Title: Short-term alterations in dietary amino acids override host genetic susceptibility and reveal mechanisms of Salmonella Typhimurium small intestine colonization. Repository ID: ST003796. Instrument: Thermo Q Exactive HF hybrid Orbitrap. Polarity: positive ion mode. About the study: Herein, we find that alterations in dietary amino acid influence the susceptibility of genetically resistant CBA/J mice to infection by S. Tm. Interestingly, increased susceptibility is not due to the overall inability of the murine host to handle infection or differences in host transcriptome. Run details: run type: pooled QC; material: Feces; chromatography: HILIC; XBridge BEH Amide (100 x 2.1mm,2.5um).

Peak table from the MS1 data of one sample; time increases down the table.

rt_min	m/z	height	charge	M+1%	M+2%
7.86	565.1669	3.2e5	-	-	-
7.88	416.2867	1.8e6	1	21	-
7.88	290.1346	8.6e5	-	-	-
7.88	556.8029	7.6e5	2	50	-
7.88	342.1560	6.7e5	-	-	-
7.88	546.2882	6.1e5	-	-	-
7.88	490.2140	4.4e5	-	-	-
7.88	248.1130	4.1e5	-	-	-
7.88	595.3564	3.6e5	1	37	-
7.88	233.1497	3.1e5	-	-	-
7.88	324.1301	3.0e5	-	-	-
7.88	145.1449	3.0e5	-	-	-
7.90	266.1234	2.7e6	1	13	-
7.90	763.9428	2.0e6	2	74	-
7.90	191.1027	1.5e6	-	-	-
7.90	206.1024	1.4e6	1	11	-
7.90	387.2713	1.2e6	1	16	-
7.90	459.1973	7.1e5	-	-	-
7.90	370.2086	5.5e5	-	-	-
7.90	190.1187	5.4e5	-	-	-
7.90	660.4289	5.3e5	-	-	-
7.90	352.1978	4.7e5	-	-	-
7.90	431.2262	4.4e5	-	-	-
7.90	534.2404	4.3e5	-	-	-
7.90	161.1285	3.7e5	-	-	-
7.90	390.1866	3.7e5	-	-	-
7.90	102.1279	3.5e5	-	-	-
7.90	616.3663	3.3e5	-	-	-
7.90	365.2181	3.2e5	-	-	-
7.90	468.2567	3.2e5	-	-	-
7.92	287.1171	2.8e6	1	11	-
7.92	333.1920	1.4e6	1	21	-
7.92	88.0397	1.3e6	-	-	-
7.92	631.3774	1.1e6	1	35	-
7.92	672.3350	9.7e5	1	42	14
7.92	622.7987	8.3e5	2	61	-
7.92	482.1915	7.5e5	-	-	-
7.92	605.2679	6.3e5	-	-	-
7.92	331.2341	5.9e5	-	-	-
7.92	832.4175	5.8e5	2	73	-
7.92	333.1771	4.0e5	-	-	-
7.92	572.1500	3.9e5	-	-	-
7.92	418.2295	3.5e5	-	-	-
7.92	303.1662	3.4e5	-	-	-
7.92	388.1825	3.3e5	-	-	-
7.94	492.2422	1.8e6	2	46	-
7.94	199.0827	1.8e6	-	-	-
7.94	374.2034	1.0e6	1	17	-
7.94	200.1030	8.7e5	-	-	-
7.94	360.1875	4.9e5	-	-	-
7.94	167.1180	4.9e5	-	-	-
7.94	247.0578	4.7e5	-	-	-
7.94	396.1856	4.3e5	-	-	-
7.94	292.1500	3.9e5	-	-	-
7.94	538.2639	3.9e5	2	65	-
7.94	369.0786	3.4e5	-	-	-
7.96	280.0921	2.6e6	1	10	-
7.96	104.1071	1.8e6	-	-	-
7.96	515.2133	1.5e6	-	-	-
7.96	314.1094	1.3e6	1	12	-
7.96	368.2292	1.1e6	1	19	-
7.96	591.3504	1.1e6	1	35	-
7.96	515.2471	1.0e6	-	-	-
7.96	303.1451	7.5e5	-	-	-
7.96	124.9997	4.3e5	-	-	-
7.96	184.0734	4.3e5	-	-	-
7.96	248.1240	4.0e5	-	-	-
7.96	405.1981	3.7e5	-	-	-
7.96	409.2446	3.4e5	-	-	-
7.96	276.1550	3.0e5	-	-	-
7.96	403.2302	2.9e5	-	-	-
7.98	543.2426	1.0e6	1	22	-
7.98	356.1816	8.7e5	1	13	-
7.98	189.0871	5.7e5	-	-	-
7.98	252.1708	5.3e5	-	-	-
7.98	398.2035	4.4e5	1	28	-
7.98	598.3924	3.9e5	-	-	-
7.98	430.3024	3.7e5	-	-	-
7.98	622.3562	3.6e5	-	-	-
7.98	259.1628	3.5e5	-	-	-
7.98	257.0638	3.4e5	-	-	-
7.98	376.1713	3.3e5	-	-	-
8.01	357.2495	9.7e5	-	-	-
8.01	733.9048	4.5e5	2	70	-
8.01	184.1082	4.2e5	-	-	-
8.01	564.2138	4.0e5	1	37	-
8.01	561.8114	3.4e5	2	55	-
8.01	199.1211	3.4e5	-	-	-
8.03	322.1874	2.7e6	-	-	-
8.03	87.0557	1.3e6	-	-	-
8.03	359.2400	1.1e6	1	14	-
8.03	116.0342	9.6e5	-	-	-
8.03	155.0428	8.4e5	-	-	-
8.03	515.3555	5.3e5	1	34	-
8.03	859.4117	5.1e5	2	115	-
8.03	743.4402	4.3e5	1	27	-
8.03	456.3181	3.4e5	-	-	-
8.03	587.3763	3.1e5	-	-	-
8.05	361.1716	1.4e6	-	-	-
8.05	490.1929	5.0e5	-	-	-
8.05	366.2134	4.1e5	-	-	-
8.05	900.4443	3.0e5	2	85	-
8.07	182.0926	2.5e6	1	9	-
8.07	177.0872	2.4e6	-	-	-
8.07	359.2653	1.8e6	1	20	-
8.07	411.2352	1.1e6	1	23	-
8.07	345.2246	6.6e5	-	-	-
8.07	347.1924	3.8e5	-	-	-
8.07	184.0276	3.0e5	-	-	-
8.07	423.2350	3.0e5	-	-	-
8.07	349.1718	3.0e5	-	-	-
8.09	398.2398	2.5e6	2	43	-
8.09	269.1609	2.0e6	-	-	-
8.09	795.4724	1.3e6	1	46	-
8.09	231.1453	1.1e6	1	11	-
8.09	340.1979	7.6e5	-	-	-
8.09	304.1504	7.6e5	1	16	-
8.09	83.0609	7.4e5	-	-	-
8.09	654.3009	4.5e5	2	51	-
8.09	441.2166	3.6e5	-	-	-
8.09	332.0755	3.6e5	-	-	-
8.09	537.2784	3.1e5	-	-	-
8.11	204.0981	2.4e6	1	7	-
8.11	333.1920	1.1e6	1	22	-
8.11	226.0799	5.5e5	-	-	-
8.11	343.1977	4.9e5	-	-	-
8.11	301.1144	4.0e5	-	-	-
8.11	113.0839	3.5e5	-	-	-
8.14	319.1402	2.4e6	1	25	-
8.14	221.1134	1.2e6	-	-	-
8.14	402.1985	4.9e5	-	-	-
8.14	393.2859	4.8e5	-	-	-
8.14	228.0504	3.2e5	-	-	-
8.16	326.1823	1.6e6	1	16	-
8.16	293.1897	5.8e5	2	30	-
8.16	198.0850	5.7e5	-	-	-
8.16	462.2195	5.6e5	-	-	-
8.16	508.2604	5.5e5	-	-	-
8.16	501.3395	4.4e5	-	-	-
8.16	682.3641	3.6e5	-	-	-
8.16	391.1823	3.0e5	-	-	-
8.16	239.1391	3.0e5	-	-	-
8.18	585.3725	1.2e6	1	32	-
8.18	322.1429	1.1e6	1	11	-
8.18	473.3084	7.6e5	-	-	-
8.18	334.1608	6.4e5	-	-	-
8.18	290.1347	3.4e5	-	-	-
8.18	419.7320	3.4e5	2	55	-
8.21	405.1981	1.9e6	1	15	-
8.21	509.2717	8.5e5	1	20	-
8.21	692.3719	6.6e5	1	35	-
8.21	735.2522	5.8e5	-	-	-
8.21	501.1941	5.6e5	1	20	-
8.21	319.1610	5.5e5	-	-	-
8.21	345.1770	5.3e5	-	-	-
8.21	642.3516	5.0e5	1	28	-
8.21	876.0248	5.0e5	2	86	-
8.21	869.5087	3.5e5	-	-	-
8.21	716.3206	3.5e5	-	-	-
8.21	505.3113	3.1e5	2	62	-
8.21	558.2874	3.0e5	2	61	-
8.23	379.1209	2.8e6	1	15	-
8.23	374.1657	2.3e6	1	13	-
8.23	195.0865	1.2e6	-	-	-
8.23	357.1391	9.2e5	-	-	-
8.23	709.3517	8.2e5	1	37	-
8.23	678.3821	6.7e5	1	42	-
8.23	721.2375	4.9e5	-	-	-
8.23	465.2081	4.7e5	-	-	-
8.23	535.2722	3.5e5	-	-	-
8.23	81.0340	3.4e5	-	-	-
8.23	263.1239	3.4e5	-	-	-
8.23	292.1502	3.2e5	-	-	-
8.25	288.2281	2.1e6	1	14	-
8.25	536.2187	1.9e6	1	24	-
8.25	85.0289	1.8e6	-	-	-
8.25	545.3045	1.7e6	1	23	-
8.25	144.6179	1.4e6	-	-	-
8.25	310.0955	1.1e6	-	-	-
8.25	127.0390	1.0e6	-	-	-
8.25	385.2557	8.9e5	1	18	-
8.25	308.0910	8.9e5	-	-	-
8.25	389.2504	7.6e5	-	-	-
8.25	179.1028	7.4e5	-	-	-
8.25	302.1710	7.3e5	-	-	-
8.25	663.8637	5.8e5	2	96	-
8.25	109.0284	5.3e5	-	-	-
8.25	301.1508	5.1e5	-	-	-
8.25	362.1555	4.4e5	-	-	-
8.25	365.1743	4.3e5	-	-	-
8.25	460.3131	4.3e5	1	29	-
8.25	664.3325	3.9e5	-	-	-
8.25	431.2037	3.6e5	-	-	-
8.25	322.1501	3.0e5	-	-	-
8.25	514.3235	3.0e5	-	-	-
8.25	690.3817	2.9e5	2	64	-
8.28	317.2184	2.8e6	1	15	-
8.28	216.0633	2.7e6	-	-	-
8.28	532.2885	2.5e6	1	28	-
8.28	522.2031	1.8e6	1	20	-
